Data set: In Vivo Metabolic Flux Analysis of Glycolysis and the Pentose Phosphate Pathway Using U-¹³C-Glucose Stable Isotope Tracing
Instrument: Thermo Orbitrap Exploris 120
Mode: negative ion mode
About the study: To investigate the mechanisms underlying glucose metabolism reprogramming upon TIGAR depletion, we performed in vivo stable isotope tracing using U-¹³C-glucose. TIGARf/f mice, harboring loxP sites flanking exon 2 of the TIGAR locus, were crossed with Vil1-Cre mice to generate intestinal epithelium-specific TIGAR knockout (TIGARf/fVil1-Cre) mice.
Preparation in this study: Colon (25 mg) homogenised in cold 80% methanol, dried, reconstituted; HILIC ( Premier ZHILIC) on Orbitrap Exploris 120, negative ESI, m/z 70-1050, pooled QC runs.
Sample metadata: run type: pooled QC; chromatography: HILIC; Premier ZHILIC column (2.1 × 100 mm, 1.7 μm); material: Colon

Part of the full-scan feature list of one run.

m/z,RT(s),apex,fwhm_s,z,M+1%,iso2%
378.1038,261,6.8e4,2,-,-,-
208.9857,261,6.2e4,2,-,-,-
223.0202,261,5.3e4,3,-,-,-
265.0206,261,4.3e4,3,-,-,-
205.0177,261,3.9e4,2,-,-,-
254.0152,261,3.8e4,2,-,-,-
335.0946,261,3.7e4,2,-,-,-
309.0677,261,3.5e4,2,-,-,-
342.0679,261,3.2e4,2,-,-,-
167.0438,262,2.1e5,4,-,-,-
203.0204,262,1.5e5,2,-,-,-
257.0777,262,1.4e5,3,-,-,-
228.9934,262,7.8e4,3,-,-,-
194.9059,262,6.2e4,2,-,-,-
305.0234,262,3.3e4,2,-,-,-
331.0497,262,3.1e4,2,-,-,-
292.0587,262,2.7e4,3,-,-,-
388.1094,262,3.0e5,2,1,15,-
319.0785,262,7.9e4,2,-,-,-
275.0407,262,7.7e4,2,-,-,-
234.9989,262,7.1e4,2,-,-,-
339.0573,262,4.9e4,2,-,-,-
220.0073,262,4.6e4,2,-,-,-
184.0106,262,3.2e4,3,-,-,-
303.0811,263,1.2e5,3,-,-,-
253.0092,263,9.3e4,2,-,-,-
322.1136,263,2.9e4,2,-,-,-
163.0612,263,1.3e5,3,-,-,-
286.1018,263,1.1e5,3,-,-,-
185.0220,263,7.7e4,7,-,-,-
375.0695,263,5.9e4,3,-,-,-
398.1195,264,2.0e5,6,-,-,-
175.0723,264,1.1e5,3,-,-,-
265.0930,264,2.7e4,2,-,-,-
236.0775,264,9.0e4,2,-,-,-
331.1276,264,8.4e4,4,-,-,-
381.1102,264,8.0e4,4,-,-,-
256.0954,264,6.8e4,4,-,-,-
294.0692,264,4.2e4,6,-,-,-
217.1195,264,3.7e4,3,-,-,-
392.1328,264,3.2e4,3,-,-,-
158.0460,264,2.8e4,3,-,-,-
168.0778,264,1.9e5,4,-,-,-
321.0827,264,1.8e5,5,1,20,-
292.0725,264,1.5e5,5,-,-,-
201.0711,264,1.5e5,4,1,17,25
348.0869,264,1.5e5,3,1,13,-
375.1536,264,1.0e5,3,-,-,-
242.3338,264,6.4e4,4,-,-,-
167.0119,264,6.0e4,3,-,-,-
241.8226,264,5.0e4,3,-,-,-
374.0313,264,4.1e4,6,-,-,-
241.8585,264,3.8e4,3,-,-,-
346.1269,264,3.8e4,4,-,-,-
250.1446,264,3.0e4,7,-,-,-
179.9348,264,2.9e4,6,-,-,-
255.0890,264,2.7e4,4,-,-,-
209.1546,265,3.0e5,6,1,17,-
253.1444,265,1.5e5,7,1,21,-
197.0221,265,1.5e5,6,-,-,-
302.1009,265,1.1e5,3,-,-,-
188.1041,265,6.3e4,2,-,-,-
174.0409,265,6.2e4,5,-,-,-
193.0868,265,5.2e4,3,-,-,-
209.0301,265,4.6e4,6,-,-,-
241.8283,265,4.0e4,4,-,-,-
289.1405,265,3.7e4,3,-,-,-
223.0374,265,3.1e4,8,-,-,-
255.1239,265,3.1e4,3,-,-,-
249.1496,265,2.8e4,8,-,-,-
376.0821,265,6.9e4,3,-,-,-
192.0233,265,4.3e4,4,-,-,-
324.0828,265,4.0e4,5,-,-,-
269.2125,265,3.0e4,7,-,-,-
303.0492,265,2.8e4,4,-,-,-
245.1143,266,2.3e5,8,1,12,-
287.1251,266,3.6e4,7,-,-,-
228.0640,266,9.2e4,3,-,-,-
245.0753,267,5.1e4,5,-,-,-
218.0784,267,4.6e4,3,-,-,-
267.0713,267,3.9e4,2,-,-,-
153.0280,267,3.2e4,5,-,-,-
354.0726,267,3.1e4,6,-,-,-
187.1088,267,2.5e5,4,1,10,-
259.0129,267,2.1e5,4,-,-,-
230.1147,267,1.6e5,4,1,13,-
262.0544,267,1.2e5,4,-,-,-
191.0673,267,9.3e4,3,-,-,-
274.0449,267,8.4e4,3,-,-,-
281.0868,267,7.2e4,4,-,-,-
240.0602,267,6.8e4,3,-,-,-
289.0652,267,6.4e4,4,-,-,-
341.1443,267,5.4e4,3,-,-,-
234.9989,267,3.7e4,6,-,-,-
325.0420,267,3.0e4,2,-,-,-
333.0915,267,2.9e4,3,-,-,-
298.0316,268,9.1e4,3,-,-,-
314.1335,268,8.7e4,3,-,-,-
376.0665,268,3.7e4,3,-,-,-
278.0518,268,3.3e4,4,-,-,-
322.0755,268,3.0e4,3,-,-,-
213.0492,268,9.1e4,10,-,-,-
247.0338,268,8.7e4,3,-,-,-
292.0639,268,4.5e4,4,-,-,-
280.0203,268,4.2e4,3,-,-,-
269.1143,268,3.7e4,7,-,-,-
207.9536,268,2.9e4,4,-,-,-
196.0286,269,2.1e5,3,-,-,-
230.0396,269,1.5e5,5,1,14,6
161.0219,269,9.9e4,2,-,-,-
160.0377,269,7.9e4,2,-,-,-
251.0319,269,3.3e4,4,-,-,-
226.0333,269,2.7e4,3,-,-,-
218.0110,269,8.7e4,2,-,-,-
161.9940,269,8.1e4,4,-,-,-
198.0132,269,4.4e4,4,-,-,-
232.9248,269,4.1e4,3,-,-,-
208.0204,269,3.3e4,4,-,-,-
262.0246,269,3.3e4,5,-,-,-
283.0547,269,2.8e4,4,-,-,-
163.9911,269,2.7e4,4,-,-,-
186.0384,270,2.3e5,5,-,-,-
220.0075,270,6.5e4,3,-,-,-
250.0182,270,5.3e4,4,-,-,-
290.9450,270,5.0e4,3,-,-,-
256.0438,270,4.6e4,5,-,-,-
264.0338,270,3.3e4,4,-,-,-
236.9530,270,3.1e4,3,-,-,-
195.9058,270,8.1e4,3,-,-,-
272.8833,270,5.5e4,3,-,-,-
226.9965,270,5.1e4,5,-,-,-
239.0399,270,3.2e4,4,-,-,-
192.9114,270,2.8e4,3,-,-,-
183.9864,271,3.2e4,3,-,-,-
176.8954,271,2.8e4,4,-,-,-
326.0260,271,3.9e4,2,-,-,-
278.9812,272,2.3e5,6,1,15,4
393.0760,272,5.4e4,6,-,-,-
366.0573,272,3.4e4,3,-,-,-
197.1547,272,1.2e5,43,1,10,-
200.9548,272,1.1e5,4,-,-,-
282.2521,272,4.9e4,71,-,-,-
173.0933,272,1.9e5,10,-,-,-
281.0045,272,1.6e5,3,-,-,-
282.9577,272,1.2e5,4,-,-,-
269.1396,272,9.6e4,6,-,-,-
166.0182,272,7.5e4,4,-,-,-
309.1731,272,7.4e4,4,-,-,-
241.0941,272,5.7e4,3,-,-,-
250.1232,272,4.8e4,2,-,-,-
283.1187,272,4.7e4,8,-,-,-
253.0565,273,2.9e5,5,-,-,-
341.0295,273,2.8e5,2,-,-,-
238.1563,273,2.4e5,3,-,-,-
293.1759,273,2.2e5,4,1,20,-
169.0118,273,2.2e5,4,-,-,-
265.1481,273,2.1e5,3,-,-,-
366.1089,273,2.0e5,3,-,-,-
244.1304,273,1.9e5,2,-,-,-
160.0614,273,1.9e5,3,-,-,-
330.0808,273,1.7e5,4,-,-,-
299.1359,273,1.6e5,3,-,-,-
168.0782,273,1.6e5,3,-,-,-
221.0122,273,1.2e5,3,-,-,-
284.0987,273,1.2e5,4,-,-,-
210.0383,273,1.1e5,4,-,-,-
217.1194,273,1.1e5,3,-,-,-
225.0993,273,1.1e5,3,-,-,-
341.1088,273,9.7e4,4,-,-,-
166.0544,273,8.5e4,3,-,-,-
256.0593,273,8.3e4,3,-,-,-
295.9948,273,8.2e4,3,-,-,-
221.0668,273,8.2e4,5,-,-,-
286.0697,273,8.0e4,3,-,-,-
226.1198,273,7.0e4,3,-,-,-
228.0994,273,6.4e4,2,-,-,-
305.0450,273,6.4e4,4,-,-,-
335.0804,273,6.3e4,3,-,-,-
236.9711,273,6.2e4,23,-,-,-
163.0248,273,5.7e4,5,-,-,-
257.0419,273,5.1e4,2,-,-,-
205.0525,273,4.7e4,4,-,-,-
277.1438,273,4.4e4,4,-,-,-
164.0715,273,3.9e4,6,-,-,-
390.1018,273,2.7e5,4,1,21,-
298.0239,273,2.6e5,3,-,-,-
230.5300,273,1.5e5,3,-,-,-
237.0915,273,1.3e5,3,-,-,-
236.1055,273,1.1e5,4,-,-,-
286.0603,273,8.6e4,3,-,-,-
222.0618,273,8.1e4,2,-,-,-
254.1399,273,6.6e4,4,-,-,-
172.0619,273,6.4e4,3,-,-,-
156.9912,273,6.0e4,5,-,-,-
225.0617,273,5.8e4,10,-,-,-
299.0062,273,5.6e4,15,-,-,-
384.0983,273,4.9e4,4,-,-,-
227.2017,273,4.9e4,31,-,-,-
360.9706,273,4.2e4,20,-,-,-
262.9553,273,4.1e4,14,-,-,-
162.0767,273,4.0e4,4,-,-,-
353.1999,273,3.4e4,5,-,-,-
257.1395,273,3.1e4,5,-,-,-
152.9960,274,2.8e5,3,-,-,-
223.0201,274,1.5e5,11,-,-,-
298.1297,274,1.1e5,6,-,-,-
312.0700,274,9.3e4,4,-,-,-
321.0494,274,9.0e4,3,-,-,-
246.9813,274,6.7e4,4,-,-,-
394.0735,274,6.6e4,1,-,-,-
263.0124,274,5.5e4,3,-,-,-
166.0622,274,5.4e4,5,-,-,-
221.1546,274,5.4e4,5,-,-,-
281.1396,274,5.4e4,4,-,-,-
211.1341,274,4.9e4,42,-,-,-
387.0260,274,4.3e4,12,-,-,-
372.0911,274,3.7e4,5,-,-,-
305.0232,274,9.9e4,12,-,-,-
193.0356,274,8.0e4,4,-,-,-
283.0293,274,5.5e4,6,-,-,-
296.0517,274,5.5e4,2,-,-,-
241.1447,274,5.3e4,37,-,-,-
160.0377,275,1.7e5,1,-,-,-
359.1548,275,7.0e4,3,-,-,-
209.0665,275,3.7e4,3,-,-,-
216.0240,275,3.5e4,8,-,-,-
301.1293,275,2.9e4,27,-,-,-
189.0129,276,4.8e4,5,-,-,-
337.0777,276,4.4e4,3,-,-,-
220.0075,276,3.4e4,11,-,-,-
241.0119,277,8.8e4,3,-,-,-
250.0181,277,3.7e4,6,-,-,-
151.0013,277,3.6e4,8,-,-,-
261.0286,277,1.4e5,4,1,5,-
213.9970,277,8.0e4,10,1,7,-
321.0829,277,6.3e4,3,1,16,-
290.9449,277,5.3e4,5,1,14,11
226.9964,277,5.2e4,6,-,-,-
275.9973,277,3.9e4,10,-,-,-
181.0120,277,3.3e4,9,-,-,-
234.9836,278,1.1e5,9,1,8,-
347.1030,278,8.3e4,5,1,13,-
152.9806,278,6.0e4,9,-,-,-
233.0044,278,3.5e4,9,-,-,-
369.0850,278,2.8e4,5,-,-,-
183.9863,278,1.2e5,11,-,-,-
280.1039,278,3.1e4,3,-,-,-
258.9918,279,1.5e5,4,1,10,4
250.9576,279,4.8e4,9,-,-,-
295.0048,279,3.5e4,9,-,-,-
173.0932,279,5.6e4,3,-,-,-
376.1360,279,3.2e4,3,-,-,-
281.0278,279,2.8e4,8,-,-,-
264.1089,280,2.4e5,4,1,13,-
321.1303,280,1.7e5,4,1,14,-
234.9759,280,1.2e5,37,-,-,-
346.1119,280,7.0e4,4,1,13,-
299.1359,280,3.1e4,4,-,-,-
162.0772,280,6.3e4,3,-,-,-
211.0224,280,3.5e4,8,-,-,-
260.9706,280,2.8e4,4,-,-,-
278.9812,281,1.9e5,4,1,14,-
359.1195,281,3.1e4,3,-,-,-
316.0978,281,2.9e4,3,-,-,-
320.0922,281,1.7e5,3,1,11,-
342.0740,281,6.3e4,3,1,13,-
285.1133,281,3.6e4,4,-,-,-
332.0837,282,6.8e4,3,-,-,-
269.0878,282,6.0e4,3,-,-,-
305.0644,282,5.3e4,3,-,-,-
243.1238,282,5.2e4,3,-,-,-
259.1048,283,4.5e4,3,-,-,-
375.0697,283,3.2e4,3,-,-,-
173.0820,283,6.0e4,3,-,-,-
256.0915,284,2.8e5,4,1,10,-
278.0734,284,7.4e4,4,-,-,-
356.0592,284,3.7e4,4,-,-,-
326.0970,284,3.5e4,4,-,-,-
239.0398,284,3.2e4,11,-,-,-
308.0862,284,3.0e4,3,-,-,-
259.0660,285,1.6e5,3,-,-,-
371.1660,285,1.2e5,3,1,15,-
196.0703,285,1.1e5,4,1,6,-
232.0470,285,8.1e4,4,-,-,-
294.0473,285,4.4e4,3,1,13,-
189.0412,285,3.5e4,3,-,-,-
216.0601,285,3.3e4,3,-,-,-
234.0441,285,2.9e4,3,-,-,-
338.0947,285,2.9e4,4,-,-,-
259.0130,285,4.7e4,3,-,-,-
303.1197,286,4.1e4,4,-,-,-
212.0133,287,4.3e4,5,-,-,-
194.0027,287,3.5e4,5,-,-,-
195.9058,287,2.4e5,9,-,-,-
246.9917,287,1.3e5,3,1,8,5
192.9114,287,8.3e4,9,-,-,-
196.9035,287,7.6e4,9,-,-,-
228.9445,287,6.1e4,3,-,-,-
308.0422,287,6.0e4,3,-,-,-
368.0631,287,4.8e4,3,-,-,-
267.0724,287,4.6e4,8,-,-,-
167.0350,287,3.1e4,3,-,-,-
371.0375,287,2.7e4,3,-,-,-
348.0871,288,1.5e5,3,1,13,-
347.0745,288,5.4e4,3,-,-,-
325.1139,288,2.8e4,3,-,-,-
236.9529,288,1.0e5,9,-,-,-
263.1248,288,3.0e4,5,-,-,-
220.0827,288,2.9e4,5,-,-,-
272.8832,289,2.6e5,9,-,-,-
196.9943,289,1.2e5,10,-,-,-
232.9247,289,7.5e4,9,-,-,-
155.9470,289,2.8e4,15,-,-,-
154.9474,289,2.8e5,15,-,-,-
172.9580,289,2.1e5,15,-,-,-
176.8953,289,8.7e4,8,-,-,-
280.0286,289,6.7e4,8,-,-,-
273.8830,289,5.8e4,9,-,-,-
178.9838,289,4.8e4,10,-,-,-
284.9196,289,2.9e4,8,1,27,-
314.9300,289,2.8e4,4,-,-,-
293.1355,290,3.8e4,4,-,-,-
289.1405,290,3.5e4,5,-,-,-
272.0075,290,1.5e5,2,-,-,-
378.0552,290,7.6e4,2,-,-,-
250.0932,290,7.0e4,3,-,-,-
236.0309,290,6.0e4,3,-,-,-
315.0001,290,5.5e4,2,-,-,-
274.0045,290,5.0e4,2,-,-,-
366.0572,290,4.5e4,5,-,-,-
201.0771,290,3.8e4,3,-,-,-
334.0082,290,3.0e4,3,-,-,-
202.0837,290,2.8e4,2,-,-,-
159.0300,291,1.7e5,13,-,-,-
211.0249,291,2.9e4,2,-,-,-
300.0195,291,2.7e4,8,-,-,-
360.0872,291,2.4e5,3,1,15,67
316.0345,291,4.2e4,8,-,-,-
246.0438,291,4.1e4,5,-,-,-
275.0884,291,3.4e4,2,-,-,-
357.1780,291,3.0e4,4,-,-,-
277.9528,292,2.4e5,3,1,12,-
171.0065,292,2.3e5,3,-,-,-
202.0788,292,2.1e5,4,1,11,-
311.9796,292,2.0e5,3,-,-,-
215.0460,292,2.0e5,3,-,-,-
200.0565,292,1.9e5,5,1,10,-
344.0751,292,1.3e5,3,-,-,-
317.9669,292,4.6e4,3,-,-,-
270.9318,292,4.4e4,3,-,-,-
212.0329,292,4.0e4,3,-,-,-
241.0117,292,3.9e4,3,-,-,-
205.9320,292,3.8e4,3,-,-,-
214.9653,292,3.0e4,3,-,-,-
268.0499,292,2.9e4,2,-,-,-
253.9289,292,2.9e4,3,-,-,-
195.9708,292,2.8e4,3,-,-,-
281.1396,292,2.7e4,6,-,-,-
243.0274,292,2.4e5,3,1,11,-
203.0869,292,1.4e5,4,-,-,-
245.1143,292,1.4e5,2,-,-,-
201.0711,292,9.2e4,4,-,-,-
305.0451,292,6.7e4,3,-,-,-
295.9633,292,4.9e4,3,-,-,-
273.1208,292,4.5e4,4,-,-,-
214.2598,292,4.3e4,3,-,-,-
296.0400,292,4.1e4,5,-,-,-
254.0784,292,3.1e4,3,-,-,-
348.0391,292,3.1e4,3,-,-,-
213.8348,292,2.9e4,3,-,-,-
330.9875,292,3.5e4,4,-,-,-
312.0166,293,8.4e4,4,-,-,-
339.0402,293,6.3e4,3,-,-,-
171.0664,293,3.0e4,5,-,-,-
210.1581,293,2.7e4,26,-,-,-
272.0072,293,1.5e5,2,-,-,-
202.0723,293,8.8e4,3,-,-,-
151.0401,293,5.0e4,4,-,-,-
168.0779,293,3.4e4,3,-,-,-
195.0773,293,3.0e4,3,-,-,-
318.0336,293,2.6e4,2,-,-,-
252.9788,294,4.7e4,3,-,-,-
282.0384,294,3.7e4,3,-,-,-
317.1394,294,3.1e4,28,-,-,-
270.1096,294,1.6e5,3,1,11,-
305.0641,294,4.2e4,4,-,-,-
315.1561,294,3.0e4,2,-,-,-
377.0855,294,2.8e4,8,-,-,-
160.0615,294,2.8e4,7,-,-,-
326.0760,295,2.1e5,3,1,11,7
382.1354,295,1.2e5,3,1,16,-
392.1051,295,1.1e5,3,1,14,-
178.0721,295,1.0e5,9,-,-,-
249.0550,295,5.8e4,4,-,-,-
332.0842,295,4.0e4,4,-,-,-
348.0578,295,3.2e4,3,-,-,-
368.0605,295,2.7e4,3,-,-,-
236.0776,295,2.4e5,3,1,10,-
303.0326,295,2.3e5,3,1,8,-
325.0145,295,1.7e5,3,1,7,10
